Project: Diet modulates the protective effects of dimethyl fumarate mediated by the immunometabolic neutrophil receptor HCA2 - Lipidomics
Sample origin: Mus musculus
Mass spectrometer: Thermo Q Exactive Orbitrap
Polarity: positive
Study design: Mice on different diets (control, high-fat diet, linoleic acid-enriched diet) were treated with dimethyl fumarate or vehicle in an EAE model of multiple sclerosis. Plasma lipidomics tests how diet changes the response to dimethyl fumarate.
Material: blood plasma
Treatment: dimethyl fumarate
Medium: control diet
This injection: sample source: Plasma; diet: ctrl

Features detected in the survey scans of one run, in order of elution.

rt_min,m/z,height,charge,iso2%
3.16,796.5021,5.7e6,3,-
3.16,811.8462,5.7e6,1,-
3.16,797.8440,2.7e6,3,-
3.16,460.2484,2.0e6,-,-
3.16,768.8298,1.4e6,-,-
3.21,572.3672,8.1e6,-,-
3.21,781.8272,3.1e6,3,-
3.21,820.1785,3.0e6,3,-
3.21,1027.1577,2.6e6,-,-
3.21,1098.1865,2.2e6,-,-
3.21,313.2714,2.1e6,-,-
3.21,834.8539,2.0e6,3,-
3.21,826.0335,1.9e6,-,-
3.21,1208.7553,1.5e6,-,-
3.21,791.1641,1.4e6,-,-
3.21,783.1675,1.1e6,-,-
3.26,511.3854,5.4e6,-,-
3.26,1069.1856,2.6e6,2,-
3.26,723.1262,1.7e6,-,-
3.26,1055.6328,1.7e6,-,-
3.26,806.1739,1.7e6,-,-
3.31,551.3778,7.4e6,1,-
3.31,748.1512,5.1e6,-,-
3.31,560.3079,3.9e6,1,-
3.31,748.4854,3.3e6,-,-
3.31,777.1670,2.2e6,3,-
3.31,767.8197,2.2e6,-,-
3.31,923.5970,1.9e6,2,-
3.31,752.8106,1.6e6,-,-
3.31,968.1253,1.6e6,-,-
3.31,1090.6927,1.5e6,-,-
3.31,665.7685,1.5e6,3,-
3.31,680.4433,1.4e6,3,-
3.31,1112.7060,1.2e6,2,-
3.31,791.8398,1.1e6,3,-
3.35,485.2608,9.0e6,1,-
3.35,487.3495,5.8e6,-,-
3.35,733.1416,4.9e6,3,-
3.35,1047.1715,3.5e6,-,-
3.35,762.4914,2.6e6,3,-
3.35,622.0768,2.2e6,-,-
3.35,1031.6962,2.1e6,-,-
3.35,651.0928,1.9e6,-,-
3.35,884.0216,1.6e6,2,-
3.35,1133.6644,1.6e6,-,-
3.35,742.4755,1.2e6,-,-
3.35,936.5626,8.7e5,-,-
3.35,728.1339,7.7e5,-,-
3.40,703.7908,9.3e6,3,-
3.40,718.4662,7.4e6,3,-
3.40,980.6307,7.0e6,2,-
3.40,1002.6439,5.7e6,2,-
3.40,480.3055,4.8e6,-,-
3.40,1024.6587,3.8e6,2,-
3.40,839.9954,2.5e6,2,-
3.40,870.5225,2.4e6,2,-
3.40,1053.6737,2.3e6,1,-
3.40,902.0851,2.2e6,-,-
3.40,862.0083,2.1e6,2,-
3.40,892.5358,2.1e6,2,-
3.40,562.3443,1.9e6,-,-
3.40,636.4180,1.9e6,3,-
3.40,1091.6969,1.8e6,-,-
3.40,309.2765,1.7e6,-,-
3.40,946.1125,1.5e6,-,-
3.40,607.0667,1.5e6,3,-
3.40,748.8195,1.5e6,-,-
3.40,950.1049,1.4e6,2,-
3.40,1047.6663,1.3e6,-,-
3.40,902.5867,1.1e6,-,-
3.40,621.7422,1.1e6,-,-
3.40,622.4110,9.3e5,-,-
3.40,765.4436,6.5e5,-,-
3.44,826.4955,3.9e6,2,-
3.44,848.5092,3.9e6,2,-
3.44,879.5706,2.9e6,2,-
3.44,857.5570,2.8e6,2,-
3.44,813.5313,2.6e6,2,-
3.44,835.5449,2.5e6,2,-
3.44,817.9821,2.5e6,2,-
3.44,928.0915,1.4e6,1,-
3.44,592.3911,1.4e6,-,-
3.44,352.3184,1.1e6,-,-
3.44,972.6178,9.2e5,-,-
3.44,598.3831,8.7e5,-,-
3.44,590.3778,7.2e5,-,-
3.49,480.3419,7.8e6,1,-
3.49,570.3495,6.0e6,1,-
3.49,804.4831,3.4e6,2,-
3.49,862.0522,2.5e6,2,-
3.49,795.9695,2.4e6,2,-
3.49,884.0647,2.1e6,1,-
3.49,782.4699,2.0e6,2,-
3.49,773.9575,1.9e6,2,-
3.49,906.0776,1.9e6,2,-
3.49,791.5192,1.6e6,2,-
3.49,374.3002,1.5e6,-,-
3.49,751.9439,1.5e6,2,-
3.49,760.4580,1.1e6,2,-
3.49,511.2762,1.1e6,-,-
3.49,729.9304,8.5e5,-,-
3.49,595.7216,8.1e5,-,-
3.49,740.5472,6.1e5,-,-
3.49,1326.7765,6.0e5,-,-
3.49,828.5991,5.2e5,-,-
3.49,891.0643,4.5e5,-,-
3.49,625.4075,4.4e5,-,-
3.53,601.0636,8.5e6,3,-
3.53,586.3883,4.8e6,3,-
3.53,840.0392,2.8e6,1,-
3.53,679.4133,1.5e6,-,-
3.53,769.5058,1.2e6,2,-
3.53,1282.7513,8.2e5,1,-
3.53,389.9710,3.2e5,-,-
3.53,543.3224,2.3e5,-,-
3.58,445.2662,2.0e6,1,-
3.58,747.4939,7.3e5,-,-
3.58,1137.5181,3.7e5,1,-
3.58,725.4807,3.6e5,-,-
3.62,473.2612,4.1e6,1,-
3.62,818.0265,3.0e6,2,-
3.62,796.0136,2.6e6,2,-
3.62,1125.5191,2.4e6,1,23
3.62,774.0006,2.3e6,2,-
3.62,492.3421,2.1e6,1,-
3.62,571.7129,1.8e6,3,-
3.62,548.3087,1.3e6,-,-
3.62,1238.7255,9.6e5,1,-
3.62,1097.5237,8.8e5,-,-
3.62,1150.6737,7.3e5,1,-
3.62,1111.5038,7.0e5,1,-
3.62,557.0377,6.0e5,3,-
3.62,1147.5018,6.0e5,-,-
3.62,600.3217,5.5e5,-,-
3.62,1546.9927,4.5e5,-,-
3.62,899.3157,4.5e5,-,-
3.62,877.3358,4.0e5,-,-
3.62,824.5237,3.4e5,-,-
3.67,760.5013,7.9e6,2,-
3.67,738.4886,4.3e6,2,-
3.67,614.1783,1.8e6,1,-
3.67,751.9878,1.4e6,2,-
3.67,1194.6994,1.1e6,1,-
3.67,657.1997,8.6e5,1,-
3.67,684.1605,8.3e5,1,-
3.67,729.9749,7.1e5,2,-
3.67,1106.6472,6.2e5,-,-
3.67,1231.3400,5.9e5,-,-
3.67,706.1428,3.9e5,-,-
3.67,929.9226,3.4e5,-,-
3.72,536.3687,5.9e6,1,-
3.72,530.3555,3.8e6,1,-
3.72,676.2311,3.5e6,1,10
3.72,716.4758,1.8e6,2,-
3.72,558.3501,1.3e6,-,-
3.72,694.4629,1.2e6,2,-
3.72,556.3944,1.0e6,-,-
3.72,471.2821,1.0e6,-,-
3.72,601.3322,8.5e5,-,-
3.72,632.1679,6.3e5,-,-
3.72,698.2120,4.9e5,-,-
3.72,1247.3359,4.2e5,-,-
3.72,1062.6194,3.7e5,-,-
3.72,944.2628,3.3e5,3,-
3.72,631.1604,3.2e5,-,-
3.76,554.1735,5.9e6,1,31
3.76,371.0995,5.2e6,1,-
3.76,355.0681,2.6e6,-,-
3.76,447.2459,1.0e6,-,-
3.76,583.3214,8.3e5,-,-
3.76,672.4494,6.4e5,2,-
3.76,856.2114,5.3e5,-,-
3.76,899.9028,5.1e5,3,-
3.76,299.2563,3.8e5,-,-
3.81,574.3848,6.6e5,1,-
3.81,885.2279,5.2e5,-,-
3.81,915.2464,3.9e5,-,-
3.81,850.2077,3.8e5,-,-
3.81,826.8611,3.3e5,3,-
3.81,930.5953,3.0e5,-,-
3.84,1139.5374,6.9e6,1,-
3.84,428.3718,4.1e6,1,-
3.84,650.4371,3.6e6,1,-
3.84,1161.5197,3.3e6,-,-
3.84,1041.6817,1.9e6,1,-
3.84,891.3518,1.6e6,-,-
3.84,871.2212,8.1e5,-,-
3.84,672.4185,8.1e5,-,-
3.84,1112.7008,8.0e5,-,-
3.84,886.5705,4.2e5,-,-
3.84,835.5309,3.6e5,-,-
3.88,1137.6999,7.2e6,-,-
3.88,563.3288,2.2e6,-,-
3.88,896.5738,1.5e6,1,-
3.88,841.8700,6.1e5,-,-
3.92,600.4003,2.3e6,-,-
3.92,1139.7061,1.5e6,-,-
3.96,1362.8808,1.3e6,-,-
3.96,646.0996,8.4e5,-,-
3.99,1855.2555,9.5e6,1,-
3.99,1596.0812,8.0e6,1,-
3.99,2116.4354,7.2e6,-,-
3.99,1365.3886,4.2e6,2,-
3.99,1628.5713,3.5e6,-,-
3.99,1019.7013,3.5e6,1,-
3.99,1627.0679,3.3e6,1,59
3.99,261.9290,2.6e6,-,-
3.99,341.3031,2.3e6,1,-
3.99,1066.7050,1.6e6,1,-
3.99,524.0500,1.6e6,-,-
3.99,262.1799,1.3e6,-,-
3.99,1622.5533,1.2e6,-,-
3.99,809.5341,1.1e6,-,-
3.99,1067.2051,9.3e5,2,-
3.99,524.6786,7.6e5,-,-
4.03,1085.6856,6.6e6,1,34
4.03,1058.7209,5.2e6,2,-
4.03,1661.0628,3.0e6,1,37
4.03,524.2936,1.9e6,-,-
4.03,893.5882,1.5e6,2,-
4.03,1373.8792,1.4e6,1,-
4.03,1100.1956,1.0e6,-,-
4.03,447.2850,8.5e5,-,-
4.03,564.3235,8.4e5,-,-
4.03,991.5231,8.2e5,-,-
4.03,938.1196,7.9e5,-,-
4.06,1095.7281,5.8e6,1,16
4.06,1005.6821,5.3e6,1,-
4.06,808.0312,4.9e6,2,-
4.06,1138.7038,4.7e6,-,-
4.06,1103.7055,3.3e6,2,-
4.06,540.3286,2.1e6,-,-
4.06,1112.2033,1.4e6,-,-
4.06,849.5624,1.3e6,-,-
4.06,1360.8742,1.0e6,2,-
4.06,532.3748,9.9e5,-,-
4.06,842.0259,9.6e5,-,-
4.06,267.4248,4.6e5,-,-
4.09,1027.6654,2.9e6,1,-
4.09,1127.6685,1.1e6,-,-
4.09,1205.6875,8.9e5,-,-
4.09,806.0382,7.1e5,-,-
4.14,562.3250,8.4e6,-,-
4.14,572.3670,5.8e6,1,-
4.14,614.3392,4.9e6,1,-
4.14,513.2945,7.9e5,-,-
4.14,892.3589,6.9e5,-,-
4.14,504.3037,5.9e5,-,-
4.14,828.5531,4.9e5,-,-
4.17,518.3206,1.1e6,-,-
4.17,913.3356,8.5e5,-,-
4.17,526.2878,7.4e5,-,-
4.17,465.2335,7.2e5,-,-
4.17,544.3379,5.9e5,-,-
4.17,598.3833,5.4e5,-,-
4.17,628.3553,5.4e5,-,-
4.17,750.3129,4.0e5,-,-
4.17,604.3121,3.5e5,-,-
4.17,696.4599,2.7e5,-,-
4.17,683.3309,2.3e5,-,-
4.20,576.4015,1.7e6,1,-
4.20,338.3414,4.4e5,-,-
4.20,459.2463,2.8e5,-,-
4.20,406.3290,2.7e5,-,-
4.20,629.4380,2.5e5,-,-
4.20,386.3248,2.3e5,-,-
4.20,676.2349,1.9e5,-,-
4.22,793.6267,5.0e6,1,15
4.22,408.3076,3.8e6,1,3
4.22,771.6448,3.8e6,1,-
4.22,424.2816,1.6e6,1,6
4.22,362.3021,1.4e6,1,-
4.22,406.2919,1.3e6,1,-
4.22,266.1720,1.2e6,1,-
4.22,250.1770,5.7e5,1,-
4.22,368.3151,3.2e5,-,-
4.22,334.3072,2.0e5,-,-
4.25,628.1942,4.5e6,1,44
4.25,366.2187,1.8e6,1,34
4.25,431.3837,5.6e5,-,-
4.25,371.1005,4.2e5,-,-
4.25,355.0689,3.4e5,-,-
4.25,773.5217,2.1e5,-,-
4.25,445.1189,2.0e5,-,-
4.27,585.2701,2.4e6,1,8
4.27,508.3763,1.9e6,1,-
4.27,299.1382,6.2e5,1,-
4.27,607.2522,5.0e5,1,-
4.27,629.2326,4.0e5,1,-
4.27,974.6614,3.7e5,2,-
4.27,952.6487,3.1e5,2,-
4.27,530.3572,2.2e5,-,-
4.27,388.2006,2.0e5,-,-
4.27,1131.6197,1.9e5,-,-
4.31,651.2159,3.0e5,1,-
4.31,732.4808,2.2e5,1,-
4.31,908.6227,2.0e5,1,-
4.31,1018.1820,1.9e5,2,-
4.33,440.2920,3.2e5,-,-
4.33,973.6572,2.1e5,2,-
4.33,995.6692,1.9e5,2,-
4.35,560.3681,7.6e6,1,5
4.35,532.3736,1.5e6,1,-
4.35,501.2950,1.4e6,1,-
4.35,576.3421,3.8e5,-,-
4.35,707.5066,2.0e5,1,-
4.39,520.3759,7.3e5,1,-
4.39,473.3001,4.6e5,1,-
4.39,602.4179,2.1e5,1,-
4.39,951.6433,2.1e5,2,-
4.42,793.6273,6.2e6,1,14
4.42,771.6455,3.6e6,1,-
4.42,710.1978,2.2e6,1,42
4.42,362.3024,1.3e6,1,-
4.42,489.3126,1.1e6,1,-
4.42,896.6142,9.3e5,-,-
4.42,266.1722,9.0e5,-,-
4.42,511.2948,8.5e5,1,-
4.42,536.4077,6.8e5,1,-
4.42,431.3839,6.2e5,1,-
4.42,466.3288,6.0e5,1,-
4.42,564.4021,3.5e5,1,-
4.42,334.3080,2.7e5,-,-
4.42,510.2938,2.3e5,-,-
4.45,1047.6867,5.6e5,1,25
4.45,715.1543,2.3e5,1,-
4.45,445.3747,2.3e5,-,-
4.48,678.4715,1.3e6,1,12
4.48,584.4289,3.1e5,-,-
4.48,508.4132,2.9e5,1,-
4.48,468.3454,2.4e5,-,-
4.48,792.2032,1.9e5,1,-
4.51,628.4350,2.0e5,-,-
4.56,503.3297,6.7e5,1,-
4.56,562.4243,5.7e5,1,-
4.56,456.4057,3.8e5,1,-
4.56,547.2937,3.4e5,1,-
4.56,672.4620,2.7e5,1,-
4.58,328.3215,2.1e5,-,-
4.66,971.5671,3.4e5,-,-
4.66,525.3119,3.2e5,-,-
4.66,554.4176,2.7e5,-,-
4.66,629.4396,2.0e5,1,-
4.69,955.5924,9.2e5,1,24
4.69,615.4607,6.0e5,1,14
4.69,727.5030,4.5e5,-,-
4.69,720.4588,3.8e5,-,-
4.69,705.5209,3.1e5,1,-
4.69,698.4774,2.9e5,1,-
4.69,637.4425,2.3e5,-,-
4.69,694.4436,1.9e5,1,-
4.71,546.3538,4.6e6,1,5
4.71,1029.6772,2.4e6,1,20
4.71,518.3225,1.1e6,1,-
4.71,487.2800,1.0e6,1,-
4.71,950.6384,9.7e5,1,27
4.71,1051.6574,5.8e5,1,21
4.71,389.9731,3.8e5,-,-
4.71,542.3221,3.4e5,1,-
4.71,633.4706,2.8e5,1,-
4.71,459.2485,2.5e5,-,-
4.71,854.5557,2.0e5,-,-
4.71,455.3352,2.0e5,-,-
4.71,339.1542,1.9e5,-,-
4.76,790.5602,1.0e6,1,12
4.76,812.5432,6.0e5,1,-
4.76,453.3188,3.4e5,1,-
4.76,457.9610,2.6e5,-,-
4.79,600.3999,3.3e6,1,-
4.79,515.3110,2.1e6,1,-
4.79,590.3582,6.2e5,1,-
4.79,838.5611,6.2e5,1,21
4.79,860.5417,3.3e5,1,56
4.79,332.2920,3.2e5,-,-
4.79,836.5411,3.0e5,1,-
4.79,541.3267,3.0e5,-,-
4.79,626.4157,2.8e5,-,-
4.82,578.4179,5.4e6,1,7
4.82,310.3101,8.6e5,1,-
4.82,788.5452,5.6e5,1,-
4.82,534.3921,5.4e5,1,-
4.82,642.3721,5.3e5,1,-
4.82,619.6137,4.6e5,1,-
4.82,810.5269,4.0e5,-,-
4.82,725.5197,2.0e5,-,-
4.82,683.5074,2.0e5,-,-
4.82,710.3594,2.0e5,-,-
4.84,702.2140,6.0e5,1,49
4.87,413.2660,7.9e5,1,-
4.87,379.2816,5.0e5,-,-
4.87,884.5698,1.9e5,-,-
4.95,393.2973,2.0e6,1,-
4.95,412.3209,2.0e5,-,-
4.97,336.3257,4.5e5,-,-
4.97,358.3077,2.2e5,-,-
4.97,809.7147,1.9e5,-,-
5.00,1006.6628,2.0e6,1,26
5.00,604.4339,1.8e6,1,8
5.00,1011.6165,1.7e6,1,20
5.00,1027.5918,5.1e5,1,-
